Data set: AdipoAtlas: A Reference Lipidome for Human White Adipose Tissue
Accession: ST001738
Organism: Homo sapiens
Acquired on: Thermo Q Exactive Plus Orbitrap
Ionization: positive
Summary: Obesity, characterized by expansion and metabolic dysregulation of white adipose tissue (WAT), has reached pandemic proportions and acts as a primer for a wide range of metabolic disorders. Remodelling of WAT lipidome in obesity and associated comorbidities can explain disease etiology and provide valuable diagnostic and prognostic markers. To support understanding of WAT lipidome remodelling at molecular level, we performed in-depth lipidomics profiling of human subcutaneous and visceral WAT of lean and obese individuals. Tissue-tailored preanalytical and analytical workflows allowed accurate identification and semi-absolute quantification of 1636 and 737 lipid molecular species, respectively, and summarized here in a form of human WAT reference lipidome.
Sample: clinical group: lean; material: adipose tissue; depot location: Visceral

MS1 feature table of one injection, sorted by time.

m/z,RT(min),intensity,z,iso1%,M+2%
834.682,1.82,1.0e6,1,45,-
454.389,1.82,9.7e5,1,28,-
816.568,1.82,7.5e5,2,81,-
162.969,1.82,7.3e5,-,-,-
391.321,1.82,6.0e5,-,-,-
338.622,1.82,3.9e5,-,-,-
851.589,1.82,3.1e5,2,79,-
320.958,1.82,2.7e5,-,-,-
804.057,1.82,2.6e5,-,-,-
476.324,1.82,2.5e5,-,-,-
543.302,1.82,2.2e5,-,-,-
708.614,1.83,1.2e6,-,-,-
492.364,1.83,5.8e5,-,-,-
532.297,1.83,3.0e5,-,-,-
426.358,1.83,2.6e5,-,-,-
160.974,1.83,2.5e5,-,-,-
177.091,1.83,2.4e5,-,-,-
513.388,1.84,8.3e5,-,-,-
165.051,1.84,2.0e6,-,-,-
246.207,1.84,1.9e6,-,-,-
163.098,1.84,1.6e6,-,-,-
789.038,1.84,1.6e6,2,56,-
485.356,1.84,1.3e6,1,22,-
648.380,1.84,1.1e6,-,-,-
570.385,1.84,1.1e6,-,-,-
210.059,1.84,9.7e5,-,-,-
360.150,1.84,9.2e5,-,-,-
482.266,1.84,7.4e5,-,-,-
803.556,1.84,6.1e5,-,-,-
407.316,1.84,5.6e5,-,-,-
293.191,1.84,5.2e5,-,-,-
358.368,1.84,4.9e5,-,-,-
165.091,1.84,4.7e5,-,-,-
167.049,1.84,4.6e5,-,-,-
584.903,1.84,4.4e5,-,-,-
542.391,1.84,3.7e5,-,-,-
204.994,1.84,3.5e5,-,-,-
341.263,1.84,3.3e5,-,-,-
535.866,1.84,3.3e5,-,-,-
336.902,1.84,3.0e5,-,-,-
356.353,1.84,2.7e5,-,-,-
585.374,1.84,2.6e5,-,-,-
336.568,1.84,2.4e5,-,-,-
601.887,1.84,2.4e5,-,-,-
163.075,1.84,2.4e5,-,-,-
325.113,1.84,2.2e5,-,-,-
521.349,1.85,1.4e6,2,66,-
558.847,1.85,2.3e5,-,-,-
468.972,1.87,3.2e5,3,98,-
492.866,1.87,3.1e5,-,-,-
365.106,1.87,2.2e5,-,-,-
802.552,1.88,1.2e6,2,91,-
312.290,1.88,1.0e6,-,-,-
534.313,1.88,7.8e5,-,-,-
535.364,1.88,6.4e5,-,-,-
839.083,1.88,5.2e5,-,-,-
825.569,1.88,5.1e5,-,-,-
352.231,1.88,4.5e5,-,-,-
391.231,1.88,4.4e5,-,-,-
623.398,1.88,3.7e5,-,-,-
548.910,1.88,3.4e5,-,-,-
362.242,1.88,2.8e5,-,-,-
774.521,1.88,2.5e5,2,59,-
200.005,1.89,1.8e6,1,7,-
788.537,1.89,1.6e6,-,-,-
556.871,1.89,1.6e6,1,31,-
497.236,1.89,9.3e5,-,-,-
528.375,1.89,9.0e5,2,52,-
192.125,1.89,8.3e5,-,-,-
490.286,1.89,8.3e5,-,-,-
245.027,1.89,6.4e5,-,-,-
167.129,1.89,6.3e5,-,-,-
420.332,1.89,5.1e5,1,23,-
349.220,1.89,4.2e5,-,-,-
852.595,1.89,3.9e5,-,-,-
649.384,1.89,3.9e5,-,-,-
522.352,1.89,3.8e5,-,-,-
790.042,1.89,3.7e5,-,-,-
504.338,1.89,3.7e5,-,-,-
571.393,1.89,3.6e5,-,-,-
202.109,1.89,3.3e5,-,-,-
181.108,1.89,3.3e5,-,-,-
164.093,1.89,2.7e5,-,-,-
495.242,1.89,2.6e5,-,-,-
286.054,1.89,2.5e5,-,-,-
169.145,1.89,2.4e5,-,-,-
539.268,1.89,2.4e5,-,-,-
478.330,1.89,2.3e5,-,-,-
188.093,1.89,2.2e5,-,-,-
229.120,1.89,2.2e5,-,-,-
208.156,1.89,2.2e5,-,-,-
185.117,1.90,5.8e5,-,-,-
709.617,1.90,5.6e5,-,-,-
263.037,1.90,5.1e5,-,-,-
351.980,1.90,4.4e5,-,-,-
459.280,1.90,3.8e5,-,-,-
179.093,1.90,3.2e5,-,-,-
229.091,1.90,2.9e5,-,-,-
165.077,1.90,2.6e5,-,-,-
152.082,1.90,2.2e5,-,-,-
